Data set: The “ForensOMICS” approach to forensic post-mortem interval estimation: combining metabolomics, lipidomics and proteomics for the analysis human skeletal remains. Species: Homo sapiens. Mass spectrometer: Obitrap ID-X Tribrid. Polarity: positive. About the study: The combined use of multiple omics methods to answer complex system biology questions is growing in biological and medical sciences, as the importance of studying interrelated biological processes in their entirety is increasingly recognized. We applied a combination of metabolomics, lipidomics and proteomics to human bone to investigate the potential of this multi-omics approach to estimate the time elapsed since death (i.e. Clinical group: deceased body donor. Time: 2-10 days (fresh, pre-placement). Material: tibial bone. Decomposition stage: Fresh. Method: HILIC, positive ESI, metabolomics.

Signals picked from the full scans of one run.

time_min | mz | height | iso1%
11.94 | 174.1343 | 1.4e5 | 9
12.00 | 173.4600 | 5.8e4 | -
12.02 | 130.1586 | 2.9e5 | -
12.02 | 511.1615 | 7.6e4 | 22
12.02 | 240.1797 | 5.9e4 | -
12.17 | 130.1586 | 2.9e5 | -
12.20 | 220.9338 | 1.2e5 | -
12.32 | 294.8773 | 6.4e4 | -
12.50 | 121.9657 | 8.0e4 | -
12.51 | 226.8902 | 5.9e4 | -
12.55 | 164.9199 | 1.0e5 | -
12.56 | 297.8964 | 7.7e4 | -
12.57 | 142.9380 | 1.5e5 | -
12.57 | 262.8870 | 1.4e5 | -
12.60 | 481.9021 | 5.7e4 | -
12.61 | 366.9090 | 1.0e5 | -
12.61 | 252.9762 | 6.2e4 | -
12.61 | 248.0208 | 6.0e4 | -
12.63 | 381.8735 | 1.2e5 | -
12.64 | 386.8288 | 5.8e4 | -
12.65 | 292.9411 | 6.4e4 | -
12.67 | 371.8643 | 7.2e4 | -
12.69 | 118.0858 | 3.1e5 | -
12.72 | 127.0578 | 6.6e4 | -
12.77 | 130.1586 | 2.3e5 | -
12.80 | 164.9199 | 7.0e4 | -
12.88 | 128.0188 | 1.2e5 | -
12.95 | 153.0323 | 7.7e4 | -
12.97 | 202.9965 | 1.0e5 | 17
12.97 | 152.0355 | 6.1e4 | -
12.98 | 128.0188 | 3.5e5 | 4
13.01 | 110.0083 | 2.8e5 | -
13.09 | 130.1586 | 2.8e5 | -
13.13 | 494.8104 | 9.2e4 | -
13.23 | 130.1586 | 2.9e5 | -
13.30 | 141.9581 | 2.2e5 | -
13.30 | 182.9844 | 9.3e4 | -
13.37 | 124.0865 | 8.0e4 | -
13.50 | 494.8105 | 5.8e4 | -
13.53 | 182.9844 | 7.5e4 | -
13.56 | 288.9207 | 7.9e4 | -
13.65 | 386.8631 | 5.6e4 | -
13.66 | 124.0865 | 1.8e5 | -
13.69 | 282.9040 | 3.3e5 | -
13.69 | 412.8620 | 1.7e5 | -
13.69 | 307.9048 | 7.4e4 | -
13.70 | 344.8745 | 2.4e5 | -
13.70 | 124.0865 | 1.7e5 | -
13.70 | 604.7891 | 8.7e4 | -
13.70 | 448.8329 | 6.9e4 | -
13.71 | 141.9581 | 1.9e5 | -
13.71 | 144.9915 | 8.0e4 | -
13.71 | 162.0068 | 6.1e4 | -
13.73 | 102.9698 | 9.0e4 | -
13.74 | 474.8318 | 2.4e5 | -
13.74 | 385.9014 | 1.2e5 | -
13.74 | 129.9807 | 6.3e4 | -
13.75 | 362.8851 | 1.9e5 | 6
13.75 | 126.9891 | 1.5e5 | -
13.75 | 542.8188 | 9.0e4 | -
13.75 | 250.9378 | 6.6e4 | -
13.76 | 129.9786 | 9.5e4 | -
13.76 | 273.9536 | 7.2e4 | -
13.80 | 112.9780 | 6.6e4 | -
13.89 | 124.0864 | 6.7e4 | -
13.96 | 480.8489 | 6.7e4 | -
13.97 | 124.0865 | 2.3e5 | -
14.03 | 182.9845 | 1.9e5 | -
14.03 | 124.0865 | 1.4e5 | -
14.03 | 223.9876 | 5.7e4 | -
14.03 | 200.9717 | 5.7e4 | -
14.13 | 118.0858 | 1.8e5 | -
14.13 | 328.2319 | 5.5e4 | -
14.16 | 126.9890 | 7.4e4 | -
14.43 | 124.0865 | 1.8e5 | -
14.52 | 704.0068 | 8.9e4 | -
14.60 | 113.9632 | 1.4e5 | -
14.62 | 124.0865 | 1.9e5 | -
14.73 | 130.1585 | 2.4e5 | -
14.73 | 681.9937 | 8.7e4 | -
14.84 | 124.0865 | 2.3e5 | -
